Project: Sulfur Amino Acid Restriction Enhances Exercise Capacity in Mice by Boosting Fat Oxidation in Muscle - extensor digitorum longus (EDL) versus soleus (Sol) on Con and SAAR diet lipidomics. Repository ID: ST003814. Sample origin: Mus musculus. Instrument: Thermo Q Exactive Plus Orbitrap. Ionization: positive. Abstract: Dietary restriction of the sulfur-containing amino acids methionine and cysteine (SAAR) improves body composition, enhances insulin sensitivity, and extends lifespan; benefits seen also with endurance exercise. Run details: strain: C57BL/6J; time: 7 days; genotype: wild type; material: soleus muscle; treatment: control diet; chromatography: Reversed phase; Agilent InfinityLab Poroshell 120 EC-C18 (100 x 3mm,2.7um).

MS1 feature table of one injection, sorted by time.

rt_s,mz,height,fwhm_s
588,656.530,4.4e5,10
588,571.429,3.8e5,11
588,314.284,2.9e5,11
590,291.195,1.0e6,10
590,295.299,5.0e5,15
590,304.260,4.7e5,11
590,555.242,4.6e5,11
590,391.203,3.3e5,13
591,699.603,2.1e6,13
591,721.584,5.2e5,11
591,405.221,5.0e5,15
591,685.624,2.6e5,60
593,482.420,4.8e5,14
593,466.410,4.5e5,10
593,752.485,3.0e5,10
594,549.415,4.1e5,11
594,365.105,3.1e5,212
594,345.278,2.6e5,153
595,325.270,6.0e5,8
595,303.289,5.2e5,7
595,550.519,3.4e5,15
595,291.229,3.1e5,10
595,520.420,2.8e5,18
597,381.372,1.6e6,10
597,463.414,7.3e5,29
597,790.558,5.8e5,21
597,612.504,4.5e5,11
597,251.236,4.0e5,13
597,480.441,2.9e5,15
598,484.435,9.1e5,15
598,806.553,7.0e5,18
598,347.195,4.0e5,21
598,527.402,3.2e5,8
598,554.514,2.6e5,15
599,754.738,2.3e6,8
599,782.771,1.6e6,8
599,365.341,1.4e6,11
599,257.226,1.3e6,18
599,763.702,7.8e5,10
599,726.706,7.4e5,10
599,349.309,6.2e5,87
599,840.775,5.2e5,8
599,798.764,5.2e5,7
599,826.759,4.5e5,10
599,770.733,4.5e5,7
599,839.561,3.7e5,41
599,742.565,3.3e5,10
599,814.759,2.8e5,11
599,719.604,2.6e5,11
601,777.718,1.1e6,10
601,663.639,5.1e5,8
601,327.289,4.3e5,35
601,645.627,3.2e5,10
601,284.294,3.2e5,8
601,357.299,2.9e5,15
602,625.586,1.0e6,11
602,647.569,4.1e5,10
602,422.383,3.7e5,8
604,283.205,8.4e5,11
604,760.691,7.9e5,18
604,811.701,4.6e5,12
604,702.207,4.5e5,11
604,992.744,3.7e5,10
604,874.759,3.2e5,20
604,505.389,2.5e5,8
604,486.451,2.5e5,15
605,783.671,2.4e6,15
605,797.686,1.9e6,14
605,384.325,1.5e6,12
605,718.644,1.4e6,11
605,319.262,1.2e6,8
605,860.743,9.8e5,17
605,406.309,8.3e5,15
605,732.660,7.5e5,17
605,854.553,5.5e5,32
605,568.477,4.5e5,11
605,834.729,4.3e5,14
605,816.717,3.4e5,21
605,297.221,3.2e5,12
606,818.733,2.3e6,15
606,790.701,1.5e6,17
606,739.573,1.3e6,14
606,846.728,1.2e6,18
606,701.023,5.5e5,11
606,832.712,4.5e5,20
606,698.542,4.2e5,10
606,379.392,2.8e5,12
609,533.279,1.5e6,10
609,310.154,1.1e6,11
609,790.508,4.6e5,13
611,404.294,2.5e6,10
611,552.401,1.4e6,11
611,948.717,5.8e5,10
611,804.487,5.3e5,10
611,491.399,5.1e5,15
611,477.383,3.1e5,7
611,833.715,2.6e5,20
612,310.310,7.2e5,10
612,838.558,6.8e5,41
612,503.399,3.0e5,10
